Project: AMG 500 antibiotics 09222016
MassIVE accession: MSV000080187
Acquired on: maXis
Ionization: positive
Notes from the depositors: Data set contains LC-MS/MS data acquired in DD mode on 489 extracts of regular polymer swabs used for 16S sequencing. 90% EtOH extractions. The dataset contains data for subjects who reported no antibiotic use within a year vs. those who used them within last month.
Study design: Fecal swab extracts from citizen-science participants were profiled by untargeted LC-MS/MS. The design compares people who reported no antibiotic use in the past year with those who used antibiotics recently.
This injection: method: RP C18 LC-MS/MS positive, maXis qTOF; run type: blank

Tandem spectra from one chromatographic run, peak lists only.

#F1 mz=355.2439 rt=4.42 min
mass/charge & Abundance \\
79.0558 & 0.124 \\
85.0635 & 0.105 \\
85.1005 & 0.124 \\
125.0230 & 0.101 \\
127.0956 & 0.111 \\
139.1489 & 0.105 \\
147.0108 & 0.127 \\
165.0908 & 0.095 \\
167.1762 & 0.114 \\
215.0593 & 0.108 \\
230.1409 & 0.137 \\
270.0966 & 0.105 \\
310.2753 & 0.118 \\
332.3073 & 0.154 \\
334.9895 & 0.114 \\
353.1217 & 0.114 \\
353.2256 & 0.098 \\
355.2452 & 1.000 \\

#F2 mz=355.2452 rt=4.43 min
mass/charge & Abundance \\
81.0695 & 0.086 \\
131.9671 & 0.109 \\
135.1132 & 0.125 \\
137.1309 & 0.089 \\
153.0889 & 0.089 \\
217.1874 & 0.089 \\
220.8822 & 0.089 \\
230.1401 & 0.209 \\
242.1333 & 0.092 \\
257.1813 & 0.086 \\
292.0905 & 0.086 \\
330.9105 & 0.089 \\
330.9903 & 0.070 \\
349.2993 & 0.092 \\
350.1281 & 0.092 \\
353.0307 & 0.111 \\
353.2560 & 0.086 \\
355.2448 & 1.000 \\

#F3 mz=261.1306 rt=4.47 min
mass/charge & Abundance \\
143.9008 & 0.066 \\
150.9754 & 0.065 \\
259.1137 & 0.087 \\
261.1294 & 1.000 \\

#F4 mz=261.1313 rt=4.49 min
mass/charge & Abundance \\
83.0472 & 0.034 \\
108.9560 & 0.023 \\
140.9742 & 0.042 \\
199.1309 & 0.023 \\
199.2342 & 0.014 \\
202.9049 & 0.031 \\
205.9333 & 0.066 \\
208.1123 & 0.053 \\
230.8908 & 0.035 \\
259.1200 & 0.048 \\
261.1318 & 1.000 \\

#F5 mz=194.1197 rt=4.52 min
mass/charge & Abundance \\
89.0573 & 0.060 \\
107.0465 & 0.124 \\
127.0275 & 0.097 \\
135.0454 & 0.419 \\
136.0442 & 0.075 \\
148.9694 & 0.135 \\
150.0850 & 0.112 \\
171.9627 & 0.049 \\
175.0982 & 0.273 \\
177.0879 & 0.120 \\
194.1184 & 1.000 \\

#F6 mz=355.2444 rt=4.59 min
mass/charge & Abundance \\
121.0669 & 0.097 \\
167.1817 & 0.091 \\
189.0436 & 0.102 \\
196.1864 & 0.116 \\
209.1554 & 0.086 \\
232.0437 & 0.094 \\
253.1288 & 0.111 \\
265.9114 & 0.119 \\
273.0191 & 0.086 \\
287.1354 & 0.136 \\
308.8574 & 0.083 \\
310.6667 & 0.091 \\
312.2521 & 0.100 \\
314.3050 & 0.219 \\
337.2894 & 0.089 \\
345.2269 & 0.116 \\
353.2253 & 0.169 \\
355.2458 & 1.000 \\

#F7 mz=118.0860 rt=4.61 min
mass/charge & Abundance \\
111.0304 & 0.103 \\
118.0866 & 1.000 \\

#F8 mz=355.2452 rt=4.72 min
mass/charge & Abundance \\
83.0832 & 0.128 \\
125.0936 & 0.099 \\
131.0937 & 0.157 \\
165.0897 & 0.153 \\
166.0964 & 0.109 \\
185.0044 & 0.106 \\
220.8693 & 0.095 \\
279.2574 & 0.208 \\
291.8256 & 0.091 \\
295.2674 & 0.139 \\
313.2938 & 0.201 \\
319.2223 & 0.106 \\
325.8163 & 0.095 \\
327.6642 & 0.164 \\
330.8134 & 0.109 \\
332.3087 & 0.120 \\
353.2287 & 0.478 \\
355.2446 & 1.000 \\

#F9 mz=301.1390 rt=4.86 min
mass/charge & Abundance \\
79.0529 & 0.094 \\
80.9510 & 0.104 \\
88.0772 & 0.098 \\
109.1058 & 0.131 \\
119.0878 & 0.149 \\
175.0939 & 0.110 \\
179.1071 & 0.177 \\
232.1387 & 0.107 \\
235.2406 & 0.125 \\
245.0782 & 0.156 \\
256.8384 & 0.094 \\
261.9116 & 0.094 \\
276.1683 & 0.149 \\
284.2253 & 0.113 \\
291.7011 & 0.094 \\
299.1765 & 0.162 \\
299.2562 & 0.204 \\
301.1347 & 1.000 \\

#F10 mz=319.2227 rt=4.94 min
mass/charge & Abundance \\
131.0889 & 0.119 \\
146.9929 & 0.082 \\
155.0593 & 0.048 \\
169.9216 & 0.175 \\
172.0672 & 0.108 \\
173.0970 & 0.104 \\
177.0898 & 0.086 \\
203.0866 & 0.112 \\
255.2431 & 0.112 \\
299.2907 & 0.179 \\
312.0837 & 0.127 \\
313.8112 & 0.142 \\
314.8514 & 0.202 \\
317.1031 & 0.104 \\
319.2274 & 1.000 \\

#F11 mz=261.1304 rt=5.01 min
mass/charge & Abundance \\
197.9266 & 0.058 \\
218.0382 & 0.023 \\
218.1166 & 0.099 \\
233.8921 & 0.062 \\
235.9052 & 0.081 \\
236.8866 & 0.118 \\
237.8946 & 0.052 \\
259.1109 & 0.043 \\
261.1292 & 1.000 \\

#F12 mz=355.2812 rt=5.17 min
mass/charge & Abundance \\
103.0445 & 0.089 \\
111.1186 & 0.122 \\
113.1308 & 0.104 \\
122.0316 & 0.107 \\
143.9868 & 0.077 \\
153.1599 & 0.083 \\
175.1536 & 0.131 \\
197.0758 & 0.134 \\
200.0996 & 0.095 \\
230.1409 & 0.074 \\
257.0731 & 0.101 \\
277.3160 & 0.098 \\
293.1706 & 0.080 \\
300.9094 & 0.196 \\
331.3040 & 0.322 \\
353.2198 & 0.083 \\
353.2478 & 0.083 \\
355.2849 & 1.000 \\
